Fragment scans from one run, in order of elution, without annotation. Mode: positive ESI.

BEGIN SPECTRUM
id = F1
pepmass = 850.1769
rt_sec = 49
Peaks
116.071,0.10
229.154,1.00
230.158,0.18
622.031,0.05
END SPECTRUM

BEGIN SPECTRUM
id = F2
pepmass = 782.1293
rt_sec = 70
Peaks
143.071,0.02
144.081,1.00
145.084,0.14
161.106,0.21
162.108,0.04
622.027,0.23
623.035,0.05
END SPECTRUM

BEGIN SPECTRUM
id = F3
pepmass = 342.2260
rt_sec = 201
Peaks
70.067,0.04
72.082,0.05
84.082,0.08
116.070,0.36
129.102,1.00
130.106,0.08
139.090,0.05
143.118,0.50
168.114,0.07
169.099,0.07
181.137,0.07
186.123,0.62
210.159,0.09
223.141,0.05
227.137,0.05
237.159,0.07
240.167,0.04
256.163,0.07
257.181,0.05
267.181,0.19
285.194,0.22
286.194,0.06
END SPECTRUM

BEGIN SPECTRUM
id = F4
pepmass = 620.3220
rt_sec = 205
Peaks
141.101,0.12
156.077,0.13
169.097,0.13
266.149,0.05
289.942,0.05
331.952,0.10
351.959,0.07
393.970,0.19
395.192,0.07
413.974,0.12
415.972,0.13
455.988,0.17
457.981,0.05
475.993,0.23
477.989,0.33
481.241,0.07
536.276,0.07
536.778,0.05
540.005,1.00
541.008,0.10
558.016,0.28
584.801,0.06
END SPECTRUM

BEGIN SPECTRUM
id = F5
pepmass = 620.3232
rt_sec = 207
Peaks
169.096,0.05
287.948,0.04
289.942,0.06
291.936,0.03
331.953,0.11
333.949,0.04
351.958,0.10
353.955,0.06
393.970,0.19
395.970,0.04
411.980,0.04
413.976,0.15
415.972,0.14
455.987,0.15
457.982,0.06
475.995,0.24
477.990,0.42
478.983,0.06
540.006,1.00
541.008,0.12
558.016,0.38
559.020,0.05
END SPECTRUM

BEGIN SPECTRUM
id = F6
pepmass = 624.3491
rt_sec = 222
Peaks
331.953,0.01
393.971,0.02
413.976,0.01
415.974,0.02
455.986,0.02
475.993,0.02
477.988,0.04
540.006,0.11
541.008,0.01
558.015,0.04
622.029,1.00
END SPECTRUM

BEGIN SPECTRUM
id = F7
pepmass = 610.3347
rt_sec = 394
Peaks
81.070,0.01
95.088,0.01
107.086,0.02
109.101,0.01
121.102,0.01
122.060,0.01
133.103,0.01
140.071,0.02
147.116,0.02
158.081,0.06
175.146,0.01
176.092,0.03
184.074,0.01
220.036,0.10
245.228,0.01
263.239,0.02
274.067,0.02
337.274,1.00
338.278,0.25
339.282,0.03
503.187,0.01
556.307,0.01
END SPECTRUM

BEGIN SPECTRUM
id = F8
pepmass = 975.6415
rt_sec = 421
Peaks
104.107,0.08
184.073,0.15
339.292,0.03
459.250,0.03
478.328,0.05
479.331,0.02
496.263,0.01
496.339,1.00
497.342,0.28
498.346,0.05
502.294,0.07
518.321,0.03
594.316,0.01
END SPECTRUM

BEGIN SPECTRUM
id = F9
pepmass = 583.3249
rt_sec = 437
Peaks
85.106,0.04
95.089,0.03
98.984,0.13
109.028,0.04
109.100,0.06
155.010,1.00
156.014,0.04
184.074,0.47
185.074,0.08
267.271,0.10
317.061,0.07
341.304,0.43
342.308,0.09
421.267,0.04
429.320,0.07
558.019,0.04
565.329,0.04
580.356,0.06
581.365,0.03
END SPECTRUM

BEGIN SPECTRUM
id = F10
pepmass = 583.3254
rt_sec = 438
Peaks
95.089,0.05
98.985,0.18
109.102,0.08
124.999,0.05
155.011,1.00
173.081,0.06
184.074,0.87
185.075,0.07
310.314,0.05
341.305,0.24
342.315,0.06
580.366,0.09
END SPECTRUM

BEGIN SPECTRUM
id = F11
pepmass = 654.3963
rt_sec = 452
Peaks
109.065,0.05
137.060,0.27
184.074,0.35
341.309,0.25
342.310,0.07
477.358,1.00
478.359,0.38
479.359,0.08
END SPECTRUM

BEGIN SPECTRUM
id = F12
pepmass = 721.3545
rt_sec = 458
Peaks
133.064,0.06
184.073,0.97
185.075,0.04
275.030,0.06
283.020,1.00
284.019,0.07
341.306,0.05
345.236,0.08
439.341,0.13
443.248,0.06
461.324,0.53
462.324,0.19
463.326,0.04
479.342,0.08
559.305,0.04
674.431,0.05
721.354,0.74
END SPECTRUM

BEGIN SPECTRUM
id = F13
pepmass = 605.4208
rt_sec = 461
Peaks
184.073,1.00
463.303,0.04
487.280,0.08
561.281,0.04
605.423,0.93
END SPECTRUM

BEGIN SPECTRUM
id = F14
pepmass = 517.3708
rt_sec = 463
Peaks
184.072,0.08
349.185,0.03
517.371,1.00
END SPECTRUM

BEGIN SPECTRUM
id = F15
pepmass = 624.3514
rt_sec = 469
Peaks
184.073,0.03
331.953,0.01
393.971,0.02
413.976,0.01
415.974,0.02
439.342,0.01
455.988,0.02
475.995,0.02
477.989,0.05
540.005,0.11
558.018,0.04
622.030,1.00
END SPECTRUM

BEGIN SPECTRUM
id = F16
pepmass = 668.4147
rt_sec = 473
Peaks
109.102,0.04
137.060,0.21
184.074,0.60
185.070,0.04
211.093,0.05
245.102,0.04
341.306,0.08
395.310,0.04
477.358,1.00
478.361,0.31
479.361,0.06
END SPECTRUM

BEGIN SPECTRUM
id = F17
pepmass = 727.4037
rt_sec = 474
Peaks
81.071,0.04
127.077,0.11
184.074,0.32
267.270,0.05
341.305,0.10
395.320,0.04
465.356,0.05
467.374,1.00
468.377,0.29
469.387,0.06
END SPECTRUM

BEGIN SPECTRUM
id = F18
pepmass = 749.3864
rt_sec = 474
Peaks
125.002,0.06
184.072,1.00
265.009,0.05
283.018,0.52
467.374,0.08
489.356,0.23
490.359,0.09
700.458,0.06
749.383,0.29
END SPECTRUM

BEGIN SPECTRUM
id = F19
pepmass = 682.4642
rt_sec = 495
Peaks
125.000,0.03
137.058,0.03
184.073,1.00
185.076,0.04
239.131,0.11
477.359,0.19
478.361,0.08
489.390,0.03
650.436,0.04
680.456,0.03
END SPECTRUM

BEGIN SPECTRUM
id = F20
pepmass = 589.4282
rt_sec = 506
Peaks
184.076,0.05
587.550,0.40
589.431,1.00
END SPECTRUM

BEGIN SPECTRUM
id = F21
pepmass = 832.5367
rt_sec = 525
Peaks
123.080,0.03
146.981,0.04
184.073,1.00
185.075,0.07
341.302,0.10
654.620,0.07
689.497,0.06
690.506,0.03
691.512,0.04
692.513,0.04
778.605,0.10
829.565,0.05
830.542,0.07
832.530,0.04
END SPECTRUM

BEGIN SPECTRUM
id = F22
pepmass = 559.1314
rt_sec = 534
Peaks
559.132,1.00
559.417,0.05
END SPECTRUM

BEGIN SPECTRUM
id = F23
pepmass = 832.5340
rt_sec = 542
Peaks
86.097,0.03
125.001,0.07
146.983,0.05
184.073,1.00
185.076,0.04
341.309,0.11
342.310,0.03
654.616,0.04
778.603,0.06
829.546,0.03
830.552,0.08
END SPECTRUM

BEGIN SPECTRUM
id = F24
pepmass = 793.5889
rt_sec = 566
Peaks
86.097,0.04
95.087,0.03
109.103,0.02
146.981,0.20
184.073,1.00
185.076,0.09
307.296,0.05
341.306,0.03
587.549,0.03
605.552,0.09
606.558,0.07
607.549,0.02
609.519,0.02
611.474,0.03
613.485,0.03
733.510,0.22
734.518,0.05
735.530,0.04
737.498,0.02
790.553,0.07
791.541,0.02
793.592,0.12
END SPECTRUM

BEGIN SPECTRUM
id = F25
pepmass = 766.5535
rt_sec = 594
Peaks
86.097,0.03
124.999,0.05
146.979,0.07
184.073,1.00
185.077,0.05
279.266,0.02
282.285,0.04
308.295,0.05
361.272,0.11
362.276,0.03
387.289,0.06
388.296,0.02
563.538,0.05
564.539,0.03
585.449,0.02
585.525,0.03
707.482,0.03
709.515,0.21
710.523,0.09
711.542,0.02
764.549,0.03
END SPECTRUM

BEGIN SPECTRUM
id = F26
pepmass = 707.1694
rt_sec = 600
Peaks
226.952,0.02
339.289,0.03
707.170,1.00
END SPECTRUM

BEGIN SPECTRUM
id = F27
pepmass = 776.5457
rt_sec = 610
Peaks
86.097,0.03
124.998,0.04
184.073,1.00
185.076,0.10
186.078,0.02
200.949,0.02
267.264,0.01
352.157,0.01
387.292,0.02
535.438,0.02
601.521,0.12
602.519,0.07
617.516,0.02
618.412,0.02
721.508,0.02
722.544,0.01
740.545,0.01
756.544,0.03
757.554,0.02
773.550,0.03
773.877,0.02
774.557,0.05
END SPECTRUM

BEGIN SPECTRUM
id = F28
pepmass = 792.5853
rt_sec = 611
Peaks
86.098,0.03
146.982,0.14
184.073,1.00
185.078,0.05
186.076,0.03
246.086,0.03
587.542,0.04
605.541,0.06
606.552,0.05
611.465,0.13
611.539,0.04
612.474,0.03
613.480,0.04
733.512,0.11
734.518,0.05
735.462,0.06
735.526,0.06
736.463,0.04
737.468,0.03
756.552,0.03
790.534,0.04
792.581,0.17
END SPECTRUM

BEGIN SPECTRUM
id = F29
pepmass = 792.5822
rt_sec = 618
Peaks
86.097,0.05
146.981,0.14
184.073,1.00
185.076,0.08
216.926,0.06
226.953,0.06
320.860,0.04
352.806,0.04
402.237,0.05
605.554,0.09
611.466,0.08
613.485,0.08
708.472,0.05
733.515,0.16
734.517,0.07
735.454,0.07
735.536,0.04
737.474,0.04
790.520,0.04
790.629,0.04
792.593,0.19
END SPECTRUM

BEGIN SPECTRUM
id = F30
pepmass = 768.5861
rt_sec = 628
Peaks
146.981,0.09
184.073,1.00
185.074,0.04
226.950,0.07
310.314,0.09
361.273,0.27
362.277,0.06
563.556,0.05
709.520,0.14
710.515,0.07
768.595,0.10
END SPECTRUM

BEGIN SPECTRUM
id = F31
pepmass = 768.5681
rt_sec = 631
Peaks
125.001,0.04
146.983,0.10
158.963,0.04
184.073,1.00
185.080,0.05
200.958,0.06
203.184,0.03
226.948,0.08
310.313,0.16
361.272,0.31
362.275,0.12
563.537,0.04
709.512,0.14
710.525,0.05
765.535,0.03
768.572,0.08
END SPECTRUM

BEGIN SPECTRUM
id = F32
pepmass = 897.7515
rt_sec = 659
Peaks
613.512,0.06
615.504,0.11
616.473,0.05
894.750,0.06
895.768,0.64
897.753,1.00
END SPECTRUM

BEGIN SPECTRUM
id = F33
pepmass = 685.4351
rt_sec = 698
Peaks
683.432,0.01
685.436,1.00
END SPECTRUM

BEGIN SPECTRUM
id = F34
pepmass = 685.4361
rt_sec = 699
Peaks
685.436,1.00
END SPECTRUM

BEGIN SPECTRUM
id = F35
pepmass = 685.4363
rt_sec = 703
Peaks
685.436,1.00
END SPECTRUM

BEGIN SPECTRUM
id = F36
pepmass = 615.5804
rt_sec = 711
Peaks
615.513,0.03
615.580,1.00
END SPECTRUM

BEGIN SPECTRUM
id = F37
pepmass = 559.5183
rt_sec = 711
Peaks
559.516,1.00
END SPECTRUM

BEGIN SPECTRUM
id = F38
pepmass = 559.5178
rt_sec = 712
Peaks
158.973,0.02
559.517,1.00
END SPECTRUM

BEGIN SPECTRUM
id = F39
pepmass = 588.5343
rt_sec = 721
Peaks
587.547,0.22
588.427,0.03
588.466,0.04
588.533,1.00
END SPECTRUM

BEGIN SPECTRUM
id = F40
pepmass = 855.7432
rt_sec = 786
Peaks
158.079,0.04
184.074,0.03
279.270,0.10
361.272,0.04
549.487,0.03
573.482,0.06
577.523,0.05
583.508,0.09
584.512,0.08
599.504,0.07
600.513,0.06
855.744,1.00
END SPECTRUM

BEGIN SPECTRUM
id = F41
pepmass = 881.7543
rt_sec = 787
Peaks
109.101,0.05
131.087,0.04
184.074,0.05
206.016,0.04
220.039,0.04
226.954,0.04
260.024,0.04
296.051,0.23
305.292,0.04
437.206,0.05
575.497,0.05
577.528,0.07
599.499,0.08
603.534,0.04
609.524,0.05
611.518,0.04
625.515,0.06
703.472,0.05
814.553,0.09
878.563,0.07
879.552,0.09
881.758,1.00
END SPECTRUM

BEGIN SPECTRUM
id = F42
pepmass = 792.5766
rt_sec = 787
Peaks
124.998,0.06
146.981,0.11
164.007,0.06
165.000,0.03
184.073,1.00
185.077,0.07
216.926,0.03
226.953,0.04
307.298,0.03
430.264,0.04
481.230,0.05
605.549,0.06
611.466,0.07
649.508,0.06
650.517,0.04
733.517,0.15
734.520,0.06
735.445,0.05
735.531,0.08
736.457,0.04
789.536,0.03
790.516,0.05
END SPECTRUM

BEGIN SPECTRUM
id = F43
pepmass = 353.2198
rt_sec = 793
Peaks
124.087,0.12
148.086,0.46
172.085,0.07
189.111,0.08
230.140,1.00
231.141,0.20
254.137,0.06
END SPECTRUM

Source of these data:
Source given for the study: food metagenome
Acquired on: maXis
Sample: extract: ethanol; method: C18 reversed-phase UHPLC, maXis Impact, positive mode; material: beef
Title: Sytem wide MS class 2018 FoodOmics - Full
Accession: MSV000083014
